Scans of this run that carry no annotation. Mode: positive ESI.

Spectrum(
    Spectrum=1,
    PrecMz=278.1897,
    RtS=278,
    data={80.9483: 57, 95.0831: 57, 96.0840: 69, 117.0696: 57, 134.9992: 58, 136.0708: 46, 175.8129: 59, 180.1436: 100, 181.1241: 47, 191.0923: 73, 193.1506: 89, 203.0773: 62, 205.1050: 62, 205.1619: 54, 206.0969: 46, 215.1671: 54, 233.1379: 76, 234.1002: 66, 234.1823: 73, 263.1379: 76, 266.2719: 80, 268.1144: 66}
)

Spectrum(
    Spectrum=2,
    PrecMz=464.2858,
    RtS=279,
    data={94.0374: 61, 121.1023: 95, 134.0655: 43, 140.0708: 50, 149.0921: 48, 153.1142: 48, 161.0818: 43, 191.1282: 44, 203.1567: 44, 227.1330: 54, 229.1176: 48, 245.1462: 100, 246.2031: 58, 253.1258: 88, 259.1534: 86, 306.1405: 45, 309.1670: 48, 347.2056: 47, 412.2398: 52, 428.2998: 46, 444.2014: 46, 447.1895: 49}
)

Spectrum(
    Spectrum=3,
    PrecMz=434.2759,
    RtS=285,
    data={99.0530: 51, 100.1223: 51, 140.0651: 57, 192.1381: 48, 197.0268: 46, 228.1318: 95, 232.1305: 53, 240.2372: 69, 244.1705: 60, 245.1392: 100, 262.1780: 44, 262.2328: 42, 276.2015: 41, 279.2062: 50, 281.1428: 48, 309.2370: 49, 365.2789: 98, 373.2577: 45, 399.2409: 45, 400.2401: 64, 415.2887: 52, 417.2680: 50}
)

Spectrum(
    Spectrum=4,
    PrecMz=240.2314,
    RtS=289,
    data={105.0417: 39, 138.0513: 35, 141.0903: 17, 149.0629: 22, 149.0969: 17, 162.8578: 10, 163.0824: 24, 177.1122: 20, 181.1242: 20, 212.0584: 4, 220.8318: 19, 221.1480: 19, 221.2574: 31, 228.1197: 31, 240.2310: 100}
)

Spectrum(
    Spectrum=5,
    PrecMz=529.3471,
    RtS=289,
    data={95.0482: 35, 99.0411: 44, 101.0953: 40, 136.1241: 39, 160.0741: 35, 163.0659: 43, 181.1001: 43, 215.1322: 47, 234.8430: 42, 243.1371: 46, 251.1623: 44, 259.1354: 38, 291.2107: 35, 306.1752: 41, 345.1749: 35, 375.1687: 42, 381.2887: 35, 457.2844: 39, 495.3208: 38, 503.3119: 39, 527.3273: 58, 529.3433: 100}
)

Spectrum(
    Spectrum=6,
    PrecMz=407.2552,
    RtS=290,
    data={97.0706: 19, 121.0651: 17, 135.0778: 18, 139.0505: 56, 152.1171: 24, 153.0945: 17, 155.1417: 19, 159.1195: 17, 177.0645: 22, 183.0986: 20, 219.1394: 22, 245.1374: 20, 251.1983: 25, 271.1599: 17, 279.2293: 19, 291.1768: 19, 328.2363: 20, 353.2807: 22, 355.1963: 16, 401.2268: 16, 405.2226: 38, 407.2525: 100}
)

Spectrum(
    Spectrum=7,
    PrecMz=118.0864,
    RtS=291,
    data={107.5164: 14, 118.0863: 100}
)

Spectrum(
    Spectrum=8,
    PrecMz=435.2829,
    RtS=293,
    data={119.0395: 27, 128.1162: 34, 139.0491: 83, 139.0693: 31, 140.0557: 29, 164.1058: 40, 179.1020: 26, 209.1045: 33, 231.1291: 28, 245.1157: 26, 250.1773: 32, 261.0784: 31, 262.8963: 26, 271.1830: 30, 272.2414: 26, 279.2327: 28, 283.1161: 28, 290.2042: 30, 319.1238: 28, 357.0872: 24, 415.2441: 24, 435.2839: 100}
)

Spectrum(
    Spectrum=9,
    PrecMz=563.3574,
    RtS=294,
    data={107.0881: 42, 139.0787: 44, 147.1759: 44, 167.0681: 45, 177.1123: 42, 182.1290: 43, 185.1353: 41, 213.1098: 53, 217.1079: 48, 300.1288: 45, 345.1962: 67, 387.2112: 44, 441.1442: 48, 445.2538: 47, 463.3000: 64, 497.5356: 48, 505.3077: 45, 528.3318: 42, 544.4685: 42, 561.2910: 43, 561.3411: 100, 563.3492: 85}
)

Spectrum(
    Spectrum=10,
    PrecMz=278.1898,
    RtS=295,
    data={95.0813: 40, 117.0697: 70, 120.9712: 56, 133.1005: 62, 155.0810: 40, 167.0758: 58, 187.1558: 82, 192.0968: 66, 194.9841: 100, 195.1756: 67, 199.8889: 69, 205.0824: 55, 217.1254: 97, 219.1748: 48, 220.9353: 73, 233.1463: 64, 235.1661: 85, 259.1931: 73}
)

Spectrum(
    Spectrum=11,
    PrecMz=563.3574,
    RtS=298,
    data={80.9448: 40, 131.0671: 50, 188.0679: 48, 193.1231: 45, 195.0589: 41, 217.1371: 97, 267.0966: 50, 267.1519: 46, 285.1567: 48, 319.1096: 38, 322.1887: 38, 360.9971: 39, 363.2138: 39, 391.8257: 52, 393.2278: 40, 397.2193: 42, 411.2394: 41, 433.2839: 46, 475.3215: 42, 484.3440: 38, 561.3315: 59, 563.3542: 100}
)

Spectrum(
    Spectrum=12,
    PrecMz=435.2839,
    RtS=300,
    data={107.0572: 24, 111.0595: 27, 123.1211: 22, 140.0721: 20, 145.1022: 21, 213.1279: 19, 217.1487: 19, 223.1272: 20, 236.0631: 20, 237.2221: 19, 288.0576: 19, 317.0886: 20, 339.2689: 24, 360.0910: 21, 377.1543: 20, 386.0898: 20, 401.1193: 19, 419.1337: 19, 433.1512: 43, 433.2256: 25, 433.2566: 19, 435.2890: 100}
)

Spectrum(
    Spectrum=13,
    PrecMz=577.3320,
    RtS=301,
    data={86.0928: 59, 127.1101: 62, 153.0945: 64, 193.1147: 59, 199.1026: 85, 217.1048: 80, 231.1531: 62, 232.1213: 69, 241.1789: 80, 281.2093: 100, 285.1801: 59, 323.1706: 66, 351.1839: 84, 372.9234: 65, 373.2191: 67, 374.8723: 62, 387.2015: 62, 389.2131: 88, 421.2567: 63, 448.2998: 66, 461.2548: 71, 574.3146: 60}
)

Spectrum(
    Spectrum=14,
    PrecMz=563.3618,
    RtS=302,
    data={99.0431: 26, 153.0920: 26, 164.0472: 29, 174.1169: 29, 205.0765: 27, 220.9352: 26, 237.1363: 33, 260.9465: 25, 277.2099: 27, 302.1984: 25, 360.2495: 25, 383.1619: 28, 411.2351: 30, 466.2076: 26, 469.0846: 29, 502.3178: 31, 506.3151: 29, 522.2263: 25, 544.3799: 25, 554.4678: 25, 561.3303: 34, 563.3538: 100}
)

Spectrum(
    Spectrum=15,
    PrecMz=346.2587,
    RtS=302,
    data={95.0809: 39, 97.0608: 32, 103.0515: 35, 121.0979: 36, 163.1445: 42, 165.0774: 37, 191.0703: 42, 209.1159: 32, 213.1656: 52, 216.9993: 31, 218.1957: 37, 231.2136: 31, 233.1734: 33, 239.2225: 39, 247.2084: 32, 257.1997: 55, 260.9305: 53, 291.2073: 40, 293.2073: 100, 302.2053: 32, 327.1710: 32, 328.2290: 32}
)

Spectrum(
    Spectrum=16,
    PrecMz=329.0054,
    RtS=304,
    data={80.9715: 31, 81.0718: 31, 87.0120: 31, 93.0855: 32, 98.9839: 100, 133.0683: 39, 171.1237: 37, 174.1536: 31, 174.9941: 51, 205.1562: 43, 223.1241: 40, 237.1057: 32, 251.0018: 78, 252.9955: 60, 272.1494: 47, 272.9698: 41, 277.2165: 32, 283.1761: 31, 293.2087: 30, 310.2373: 34, 315.0739: 58, 320.0013: 35}
)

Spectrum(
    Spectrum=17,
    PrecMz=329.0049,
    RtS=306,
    data={98.9849: 100, 107.0879: 37, 123.0769: 39, 133.1003: 30, 140.0625: 44, 153.0673: 33, 169.1091: 28, 174.9936: 70, 176.9957: 34, 189.1106: 34, 193.1229: 46, 229.1926: 33, 265.1021: 28, 277.2131: 32, 293.1848: 36, 294.2136: 37, 295.1896: 48, 295.2238: 32, 302.1291: 48, 312.1873: 44, 313.2451: 45, 327.0198: 34}
)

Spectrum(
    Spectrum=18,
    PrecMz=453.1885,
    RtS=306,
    data={97.1019: 31, 127.0719: 27, 137.1511: 38, 140.0696: 29, 144.0835: 22, 153.0919: 27, 153.1288: 25, 171.0353: 24, 185.0890: 23, 208.0965: 22, 229.1505: 33, 233.1915: 23, 344.9457: 25, 351.1204: 27, 380.7296: 22, 413.0671: 23, 413.2530: 22, 435.2387: 25, 443.3006: 28, 451.1483: 22, 451.2731: 51, 453.1818: 100}
)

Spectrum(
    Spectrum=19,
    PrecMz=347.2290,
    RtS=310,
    data={82.9223: 71, 97.0628: 100, 98.9976: 97, 109.1053: 74, 118.0849: 61, 149.1455: 88, 169.1144: 62, 171.1369: 83, 176.9932: 65, 185.1325: 88, 189.1096: 77, 210.8963: 51, 211.1331: 61, 223.1361: 59, 287.1980: 64, 293.2055: 65, 295.6991: 30, 311.2247: 53, 315.2118: 61, 325.2109: 73, 330.2491: 45, 332.2173: 98}
)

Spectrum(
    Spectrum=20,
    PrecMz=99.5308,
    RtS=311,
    data={79.0211: 71, 88.0231: 100, 97.0334: 97}
)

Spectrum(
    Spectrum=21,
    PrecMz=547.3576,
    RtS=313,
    data={91.0521: 37, 120.0632: 47, 133.0797: 38, 153.0944: 58, 191.1088: 37, 199.1166: 37, 203.0971: 43, 260.2116: 53, 267.2199: 51, 342.9218: 40, 345.1674: 48, 388.2292: 40, 397.2032: 42, 405.2625: 40, 440.3424: 40, 487.2485: 47, 491.3776: 40, 513.3088: 42, 516.3508: 43, 545.2550: 47, 545.3528: 90, 547.3560: 100}
)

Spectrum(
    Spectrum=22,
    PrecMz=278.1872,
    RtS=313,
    data={80.9483: 55, 91.0559: 24, 101.0553: 80, 151.1012: 45, 157.0801: 56, 176.1372: 38, 201.1667: 40, 218.0988: 51, 220.9381: 45, 233.1278: 100, 237.9420: 55, 242.1523: 59, 259.2057: 60, 260.1539: 45, 276.2641: 58, 278.1877: 65}
)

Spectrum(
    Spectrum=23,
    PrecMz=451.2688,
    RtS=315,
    data={117.0696: 76, 133.0591: 100, 135.0777: 65, 154.0922: 67, 155.1106: 82, 173.1529: 62, 206.1283: 68, 233.1369: 89, 239.1640: 64, 250.1582: 83, 271.1664: 75, 271.2024: 64, 291.1224: 86, 306.1646: 71, 362.2330: 67, 364.0779: 93, 393.2827: 93, 412.3848: 75, 415.2722: 68, 432.7417: 62, 435.2472: 60, 449.2812: 61}
)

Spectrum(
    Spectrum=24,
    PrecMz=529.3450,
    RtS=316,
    data={85.0758: 63, 115.0564: 68, 125.0942: 47, 187.1474: 53, 193.0787: 45, 197.1354: 57, 201.1638: 46, 207.1198: 45, 211.1849: 84, 241.0430: 49, 281.2191: 55, 285.1330: 62, 325.0994: 51, 392.2700: 53, 407.8115: 53, 414.1951: 52, 417.2228: 56, 453.1191: 53, 515.2354: 50, 526.4502: 52, 527.2989: 47, 529.3488: 100}
)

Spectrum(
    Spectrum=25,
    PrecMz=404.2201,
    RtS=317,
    data={107.0797: 47, 162.9947: 58, 171.1393: 47, 173.1293: 50, 191.1884: 61, 217.0754: 42, 241.1325: 44, 267.1971: 48, 276.0790: 55, 299.2508: 55, 317.2477: 43, 325.0672: 44, 331.1318: 100, 333.1288: 45, 344.0897: 51, 359.7213: 59, 369.1973: 53, 372.2287: 45, 387.1897: 78, 387.2388: 47, 388.2032: 53, 402.2426: 66}
)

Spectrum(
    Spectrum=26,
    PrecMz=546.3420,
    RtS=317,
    data={96.0333: 78, 98.0681: 70, 99.0450: 95, 112.0084: 79, 123.0813: 82, 127.0002: 95, 157.1050: 68, 189.0423: 71, 231.9879: 75, 261.1334: 77, 270.0970: 63, 299.2233: 77, 349.2158: 84, 396.1459: 66, 401.1828: 64, 427.2427: 64, 430.2599: 71, 431.2914: 74, 505.0480: 66, 511.3077: 64, 529.3048: 64, 546.3383: 100}
)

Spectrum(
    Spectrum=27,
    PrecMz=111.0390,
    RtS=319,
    data={90.5274: 58, 97.0295: 47, 98.5116: 58, 99.5284: 100, 100.0327: 35, 111.0407: 54}
)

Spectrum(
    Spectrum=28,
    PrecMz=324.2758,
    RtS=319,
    data={115.1119: 33, 133.0869: 37, 151.1134: 44, 173.1372: 34, 177.1121: 28, 179.0354: 27, 191.0346: 32, 199.1474: 23, 209.1446: 26, 223.1835: 27, 231.1742: 31, 261.1778: 25, 277.2231: 36, 279.1960: 20, 287.1978: 27, 305.1845: 44, 307.1812: 29, 307.2470: 100, 308.2598: 49, 315.1445: 37, 322.1992: 24, 322.2527: 20}
)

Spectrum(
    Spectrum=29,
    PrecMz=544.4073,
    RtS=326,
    data={99.0430: 53, 143.1044: 96, 151.1452: 49, 152.1072: 48, 175.0992: 52, 179.1045: 51, 191.1472: 64, 191.1692: 47, 246.1530: 61, 251.2252: 45, 257.1646: 45, 261.1841: 53, 293.2665: 43, 305.2157: 51, 307.2055: 46, 331.1056: 55, 345.1378: 44, 373.1651: 59, 429.2502: 43, 436.1393: 47, 487.3011: 45, 529.3277: 100}
)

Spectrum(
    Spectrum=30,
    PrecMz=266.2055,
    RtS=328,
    data={85.0667: 64, 95.0851: 76, 140.0767: 51, 149.0993: 89, 159.1122: 94, 176.9905: 84, 214.1507: 100, 226.0765: 84, 249.2128: 51}
)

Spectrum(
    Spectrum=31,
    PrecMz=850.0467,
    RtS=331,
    data={122.1525: 28, 227.9187: 32, 233.1220: 29, 234.1490: 36, 309.2230: 33, 368.8350: 33, 403.2469: 33, 423.1237: 27, 440.2636: 29, 457.2761: 47, 459.1484: 29, 487.3412: 31, 499.2931: 29, 557.7592: 29, 561.3517: 33, 563.9670: 35, 577.1453: 35, 787.5245: 28, 807.9965: 100, 809.0110: 34, 828.8723: 27, 850.0527: 31}
)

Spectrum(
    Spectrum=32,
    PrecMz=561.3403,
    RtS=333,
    data={143.1070: 27, 149.0145: 25, 189.0890: 32, 222.1218: 25, 246.1564: 31, 247.1305: 24, 287.1577: 30, 303.1775: 32, 337.1102: 27, 345.2232: 46, 381.2696: 25, 385.0362: 26, 390.7052: 26, 446.3409: 29, 467.2775: 25, 493.1600: 25, 497.3318: 29, 526.3253: 33, 527.3408: 26, 558.3134: 28, 559.3582: 29, 561.3321: 100}
)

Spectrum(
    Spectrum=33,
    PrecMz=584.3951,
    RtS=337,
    data={105.0672: 39, 119.0807: 38, 143.1046: 34, 163.1142: 46, 165.1311: 35, 170.1203: 43, 175.1099: 36, 189.1081: 36, 203.1454: 37, 205.1393: 35, 225.9422: 40, 243.1775: 41, 265.2934: 43, 284.1910: 100, 296.2292: 42, 316.1973: 38, 377.2317: 37, 413.2211: 45, 469.1743: 35, 517.9333: 35, 549.4335: 34, 581.3075: 37}
)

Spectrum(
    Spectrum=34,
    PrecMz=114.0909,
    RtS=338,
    data={97.0668: 30, 114.0920: 100}
)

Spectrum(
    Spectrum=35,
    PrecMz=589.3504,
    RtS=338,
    data={83.0509: 35, 107.0469: 25, 111.1057: 32, 196.1349: 31, 208.9752: 25, 215.9728: 29, 221.0742: 27, 227.1750: 28, 289.1459: 100, 290.1487: 30, 291.1514: 29, 292.1615: 23, 307.1557: 26, 321.1548: 29, 337.1001: 34, 346.2729: 25, 359.2166: 23, 439.1002: 25, 443.0668: 27, 461.2433: 25, 528.3409: 25, 587.4072: 24}
)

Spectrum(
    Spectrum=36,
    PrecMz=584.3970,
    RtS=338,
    data={133.0942: 36, 135.0825: 40, 141.0927: 38, 188.1716: 40, 191.1062: 74, 216.9146: 45, 217.1049: 40, 239.1366: 43, 265.1024: 34, 273.2165: 35, 284.0970: 41, 284.1880: 100, 285.1911: 35, 289.0709: 35, 303.2258: 38, 337.1097: 39, 337.8426: 33, 397.2173: 38, 431.2836: 37, 437.1616: 35, 529.3192: 38, 582.3577: 87}
)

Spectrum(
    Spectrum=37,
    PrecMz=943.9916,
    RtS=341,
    data={257.1552: 26, 289.1721: 28, 293.2089: 23, 321.1832: 28, 329.2491: 24, 393.3420: 24, 400.7850: 25, 401.2786: 30, 438.3260: 24, 439.2796: 33, 529.0491: 38, 586.3267: 30, 599.2396: 52, 615.1543: 25, 655.1386: 27, 674.2136: 27, 701.0217: 24, 704.2043: 30, 804.6816: 23, 903.4906: 24, 934.7197: 36, 943.9835: 100}
)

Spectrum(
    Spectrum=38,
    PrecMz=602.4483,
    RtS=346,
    data={105.0692: 19, 117.0868: 14, 133.0855: 16, 138.1378: 23, 150.1303: 14, 153.0994: 15, 177.1130: 15, 199.1727: 29, 281.2326: 16, 287.1575: 15, 327.1208: 14, 328.8596: 17, 330.2490: 14, 365.4182: 14, 446.1685: 15, 455.0172: 16, 565.3456: 14, 570.3359: 15, 582.3286: 21, 585.4193: 27, 595.4304: 14, 602.4446: 100}
)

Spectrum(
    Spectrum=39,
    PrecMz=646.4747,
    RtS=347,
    data={118.0935: 28, 127.1481: 51, 133.0857: 47, 215.2079: 23, 226.1213: 23, 227.1568: 26, 237.1393: 25, 253.1509: 24, 257.1933: 24, 273.1801: 28, 275.0824: 23, 287.2281: 23, 294.2171: 23, 335.1838: 27, 365.2204: 24, 389.8839: 24, 391.1134: 25, 403.1202: 26, 415.1587: 26, 455.0466: 23, 629.4351: 38, 646.4739: 100}
)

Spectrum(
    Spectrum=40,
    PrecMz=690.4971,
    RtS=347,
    data={114.1052: 25, 117.0880: 31, 125.0965: 25, 133.0954: 29, 134.0930: 28, 139.1067: 23, 140.0673: 26, 177.1041: 25, 187.0441: 25, 200.1445: 33, 263.1733: 33, 316.1581: 26, 321.1010: 35, 341.2011: 40, 349.1638: 26, 427.1811: 28, 446.1178: 28, 488.2670: 29, 491.1528: 27, 513.8062: 33, 671.3309: 27, 690.4918: 100}
)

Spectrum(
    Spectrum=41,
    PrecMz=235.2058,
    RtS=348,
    data={105.0713: 86, 111.0826: 100, 125.0321: 80, 173.0850: 65, 200.1644: 9, 201.8611: 77, 217.2015: 75, 218.2046: 62, 219.1277: 57}
)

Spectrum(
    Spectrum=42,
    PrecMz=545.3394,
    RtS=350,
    data={109.1011: 41, 114.1032: 49, 163.0963: 44, 199.1719: 69, 209.1619: 51, 229.1176: 35, 233.9178: 38, 239.1764: 44, 244.1362: 39, 244.1611: 48, 277.1438: 39, 317.2089: 35, 336.1892: 49, 343.9461: 45, 413.2654: 37, 417.2637: 35, 419.2517: 36, 427.3703: 35, 455.2292: 44, 475.2607: 41, 499.3461: 48, 545.3448: 100}
)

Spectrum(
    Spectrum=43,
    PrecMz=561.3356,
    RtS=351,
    data={99.0787: 84, 139.1161: 70, 143.1045: 84, 187.9751: 70, 200.9638: 63, 202.0926: 80, 217.0930: 67, 266.1552: 83, 273.0125: 70, 293.2121: 73, 297.2014: 61, 316.1511: 60, 363.1833: 61, 384.1781: 71, 428.7727: 82, 490.1270: 65, 525.2971: 67, 526.5690: 100, 529.2684: 76, 559.3268: 79, 559.3722: 72, 561.3367: 89}
)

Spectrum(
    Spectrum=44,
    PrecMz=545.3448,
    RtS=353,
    data={80.9466: 31, 99.0866: 27, 107.0490: 31, 139.0810: 35, 181.1296: 28, 193.1203: 29, 198.1445: 30, 199.1756: 28, 235.2453: 35, 326.1724: 29, 327.2072: 35, 329.2119: 27, 335.2569: 36, 360.6875: 28, 369.2512: 29, 375.2767: 36, 472.3790: 29, 485.2894: 30, 490.3166: 28, 510.9043: 31, 543.3649: 33, 545.3509: 100}
)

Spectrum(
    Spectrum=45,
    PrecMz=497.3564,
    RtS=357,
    data={116.1188: 46, 133.1097: 39, 151.1503: 61, 184.0771: 54, 185.0731: 36, 186.0886: 41, 190.1292: 40, 225.1153: 39, 242.2021: 61, 274.1933: 46, 278.2206: 38, 303.2051: 52, 345.3044: 45, 377.1700: 40, 415.2969: 49, 426.1182: 41, 439.3179: 42, 443.2804: 36, 463.3667: 41, 473.2307: 39, 495.3103: 37, 497.3622: 100}
)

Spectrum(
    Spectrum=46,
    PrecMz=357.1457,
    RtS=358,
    data={90.9821: 56, 91.0560: 61, 95.0871: 63, 135.1195: 58, 153.0897: 57, 227.1301: 48, 231.0566: 42, 245.2217: 40, 263.2059: 67, 277.1308: 39, 291.1906: 40, 295.2003: 46, 299.0518: 46, 303.1878: 49, 316.2646: 46, 322.3031: 49, 323.2459: 41, 337.2328: 41, 350.3094: 39, 355.1517: 40, 355.2229: 38, 357.1487: 100}
)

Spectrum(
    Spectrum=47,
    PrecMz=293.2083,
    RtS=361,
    data={103.0556: 5, 103.0899: 5, 133.0959: 54, 180.9851: 53, 201.0795: 63, 202.1860: 37, 246.1906: 32, 264.2001: 32, 275.1915: 34, 277.2134: 64, 277.2630: 15, 277.9387: 16, 291.1905: 52, 293.2119: 100}
)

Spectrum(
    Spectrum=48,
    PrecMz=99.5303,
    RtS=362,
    data={79.0989: 16, 80.0228: 54, 88.0212: 43, 97.0100: 39, 97.0289: 100, 98.0072: 39}
)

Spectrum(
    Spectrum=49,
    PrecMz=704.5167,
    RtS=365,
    data={106.0640: 30, 133.0902: 33, 135.1009: 37, 141.1635: 28, 177.1175: 52, 187.1041: 35, 197.1356: 33, 209.1505: 30, 251.0458: 29, 251.1876: 28, 309.1915: 28, 363.2479: 33, 367.1570: 32, 371.1674: 29, 380.2957: 32, 494.1580: 30, 518.3315: 29, 629.4709: 29, 657.1093: 31, 686.3821: 27, 687.4818: 35, 704.5161: 100}
)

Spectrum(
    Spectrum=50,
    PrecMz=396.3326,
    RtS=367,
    data={89.0571: 10, 114.0671: 8, 121.0674: 9, 133.0886: 38, 151.1014: 10, 155.1825: 13, 185.1900: 8, 216.1832: 9, 229.2114: 10, 233.1766: 12, 239.1465: 26, 273.2493: 11, 295.2242: 8, 297.2360: 17, 328.0996: 9, 339.2455: 8, 345.2305: 9, 377.2124: 9, 379.3061: 100, 380.3105: 24, 380.3578: 9, 396.3378: 14}
)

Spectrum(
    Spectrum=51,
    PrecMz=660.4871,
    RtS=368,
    data={89.0580: 17, 103.0415: 20, 126.1036: 24, 133.0851: 16, 141.1626: 16, 219.1307: 20, 243.1713: 15, 283.1830: 15, 287.1644: 16, 313.1681: 16, 361.1294: 17, 365.1403: 19, 405.7512: 19, 419.1787: 16, 519.2870: 17, 521.4138: 16, 564.5306: 18, 601.3292: 15, 623.4263: 15, 643.4507: 17, 657.4203: 15, 660.4846: 100}
)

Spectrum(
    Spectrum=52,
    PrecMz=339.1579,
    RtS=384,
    data={142.9360: 62, 147.1324: 61, 149.0945: 38, 177.0752: 39, 216.1423: 45, 268.2610: 21, 302.1536: 6, 319.1913: 34, 321.2331: 41, 329.1410: 47, 337.0978: 100, 337.2034: 24, 339.1551: 100}
)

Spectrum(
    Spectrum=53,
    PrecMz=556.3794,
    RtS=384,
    data={83.0473: 86, 86.0670: 41, 101.0614: 49, 126.0991: 41, 133.0890: 100, 143.0736: 47, 165.1311: 45, 177.1387: 62, 179.1525: 58, 185.1298: 48, 210.8761: 53, 225.1510: 42, 227.1926: 39, 244.1611: 44, 263.1961: 47, 279.1948: 44, 372.2674: 44, 378.8820: 44, 473.3500: 56, 474.3488: 69, 475.3691: 47, 496.9592: 44}
)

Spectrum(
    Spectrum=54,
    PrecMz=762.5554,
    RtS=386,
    data={89.0625: 16, 107.9683: 16, 114.9393: 14, 117.0912: 15, 133.0867: 24, 135.0825: 14, 151.0965: 16, 155.1800: 12, 161.1121: 21, 183.0987: 14, 199.2097: 14, 230.1419: 12, 247.1367: 13, 283.0225: 15, 509.1141: 13, 614.7405: 16, 629.4163: 12, 663.4767: 12, 665.4214: 13, 727.7196: 17, 745.5239: 15, 762.5564: 100}
)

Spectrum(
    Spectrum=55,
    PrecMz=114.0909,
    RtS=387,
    data={74.9349: 24, 114.0911: 100}
)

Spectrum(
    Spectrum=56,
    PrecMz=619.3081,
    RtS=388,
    data={135.0964: 4, 207.1687: 4, 221.1364: 4, 228.1379: 5, 266.1133: 4, 303.1429: 4, 308.2311: 6, 321.0872: 4, 321.2440: 4, 424.3842: 4, 451.2776: 5, 499.3696: 9, 500.3554: 5, 501.3030: 5, 515.3552: 4, 530.7885: 4, 540.3574: 5, 585.3985: 4, 601.3051: 4, 601.3977: 5, 602.4658: 4, 619.3094: 100}
)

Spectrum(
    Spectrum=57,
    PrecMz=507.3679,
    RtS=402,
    data={80.0512: 40, 89.0573: 58, 99.1163: 38, 102.0651: 73, 111.1203: 41, 127.0743: 39, 133.0855: 100, 144.0764: 37, 144.1122: 40, 155.0909: 37, 177.1136: 65, 254.1389: 46, 257.2404: 71, 265.1638: 40, 283.1729: 39, 331.2216: 40, 357.7712: 62, 406.2443: 79, 414.7655: 64, 415.2643: 66, 498.8578: 99, 499.8571: 45}
)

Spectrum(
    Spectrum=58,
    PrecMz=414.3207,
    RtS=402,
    data={102.0490: 35, 121.0642: 26, 133.0836: 28, 135.0789: 24, 151.1013: 23, 165.0883: 47, 177.1572: 27, 189.1463: 23, 215.1847: 34, 235.2118: 22, 246.1126: 27, 268.1698: 24, 271.1552: 100, 272.1575: 22, 291.2413: 23, 297.1948: 30, 299.2580: 22, 323.1564: 26, 333.3014: 26, 397.3009: 51, 398.2949: 58, 399.2940: 23}
)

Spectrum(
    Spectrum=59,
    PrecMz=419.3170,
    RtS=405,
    data={85.1004: 54, 89.0622: 85, 102.0712: 62, 133.0836: 63, 134.0724: 53, 166.0906: 56, 188.1007: 65, 230.1420: 53, 243.1578: 58, 254.1422: 50, 265.1737: 66, 287.1072: 50, 309.1916: 51, 316.2292: 54, 318.1965: 84, 318.6944: 100, 377.2094: 62, 410.7923: 58, 411.3059: 99, 411.7890: 50, 411.8154: 59, 415.2565: 72}
)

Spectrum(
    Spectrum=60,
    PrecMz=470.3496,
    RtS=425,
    data={89.0597: 57, 114.1350: 33, 125.1343: 42, 133.0858: 100, 134.0884: 36, 169.1919: 33, 175.0941: 33, 177.1287: 33, 181.1964: 33, 183.0986: 36, 221.1450: 42, 243.1516: 68, 249.1124: 36, 298.7388: 38, 342.7673: 41, 362.2192: 49, 370.7598: 35, 371.7343: 36, 418.2998: 36, 452.3622: 46, 461.8405: 80, 468.4251: 42}
)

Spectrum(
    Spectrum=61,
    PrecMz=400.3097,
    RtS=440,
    data={115.0821: 28, 119.0894: 31, 149.1309: 21, 154.0972: 19, 161.1348: 25, 167.0063: 18, 264.1225: 24, 289.1857: 17, 299.0998: 21, 299.1651: 27, 311.3309: 20, 312.1873: 14, 315.3388: 13, 351.6946: 19, 365.0383: 19, 383.2786: 23, 383.3255: 43, 394.1783: 14, 397.6829: 18, 398.2333: 32, 398.3055: 14, 400.3130: 100}
)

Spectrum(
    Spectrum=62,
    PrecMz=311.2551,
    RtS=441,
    data={121.1002: 23, 161.0893: 26, 182.0833: 18, 190.9083: 3, 203.0349: 10, 219.8640: 20, 223.2015: 26, 230.1810: 19, 252.2726: 3, 293.2429: 40, 309.3348: 28, 311.2596: 100}
)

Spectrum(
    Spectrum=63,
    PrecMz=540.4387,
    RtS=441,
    data={101.0614: 49, 114.0883: 56, 117.0567: 50, 117.0884: 53, 133.0859: 74, 140.0697: 53, 159.1148: 51, 168.1077: 57, 173.0850: 54, 173.1268: 51, 177.1121: 50, 213.2208: 56, 228.1708: 56, 233.1766: 50, 262.9317: 51, 291.2549: 50, 317.7120: 55, 436.7707: 56, 496.4010: 51, 499.3596: 50, 523.4239: 100, 523.4719: 50}
)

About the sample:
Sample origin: Homo sapiens
MS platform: maXis
Study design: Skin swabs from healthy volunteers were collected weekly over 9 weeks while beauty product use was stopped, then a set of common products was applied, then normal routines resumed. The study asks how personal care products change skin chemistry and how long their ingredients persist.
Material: skin swab, Arm
Time: week 9
Clinical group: healthy
Treatment: personal products resumed
Method: C18 positive ESI, maXis Q-TOF
Dataset: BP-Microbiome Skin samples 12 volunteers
